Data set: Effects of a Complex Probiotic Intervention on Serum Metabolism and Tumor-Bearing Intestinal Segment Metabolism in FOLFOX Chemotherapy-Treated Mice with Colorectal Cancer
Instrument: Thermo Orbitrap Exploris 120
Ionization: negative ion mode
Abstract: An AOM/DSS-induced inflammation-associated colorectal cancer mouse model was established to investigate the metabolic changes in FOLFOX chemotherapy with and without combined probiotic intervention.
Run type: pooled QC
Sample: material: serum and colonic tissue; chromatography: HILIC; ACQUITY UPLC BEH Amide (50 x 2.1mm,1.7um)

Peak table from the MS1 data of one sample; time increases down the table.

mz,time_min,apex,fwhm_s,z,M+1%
566.345,1.98,9.8e5,5,1,41
119.298,1.98,8.6e5,3,-,-
810.523,1.98,7.6e5,9,-,-
494.322,1.98,7.5e5,3,-,-
119.409,1.98,5.1e5,3,-,-
102.038,1.98,2.5e5,4,-,-
576.329,1.99,1.6e6,4,1,28
580.322,1.99,1.5e6,3,-,-
409.234,1.99,1.4e6,5,-,-
116.631,1.99,1.4e6,4,-,-
95.615,1.99,1.2e6,2,-,-
555.393,1.99,1.1e6,3,-,-
116.742,1.99,7.4e5,3,-,-
559.327,1.99,6.8e5,4,-,-
133.050,1.99,6.1e5,4,-,-
632.339,1.99,5.7e5,3,-,-
435.249,1.99,4.8e5,3,-,-
1071.659,1.99,4.8e5,3,-,-
928.565,1.99,4.2e5,3,-,-
158.081,1.99,3.4e5,3,-,-
138.838,1.99,2.8e5,3,-,-
205.028,1.99,2.7e5,4,-,-
210.016,1.99,2.6e5,4,-,-
236.104,1.99,1.9e5,7,-,-
652.318,2.00,1.5e6,5,1,36
831.499,2.00,1.4e6,3,1,44
1047.657,2.00,1.1e6,3,1,61
568.394,2.00,8.9e5,4,-,-
904.563,2.00,8.5e5,3,-,-
999.634,2.00,8.4e5,3,1,50
138.587,2.00,8.2e5,4,-,-
87.045,2.00,5.0e5,4,-,-
989.653,2.00,3.6e5,3,-,-
144.066,2.00,3.0e5,3,-,-
269.247,2.00,2.8e5,24,-,-
119.016,2.00,2.2e5,5,-,-
119.034,2.01,1.7e6,4,-,-
1052.646,2.01,1.6e6,5,-,-
494.359,2.01,1.5e6,3,1,29
117.055,2.01,1.4e6,3,-,-
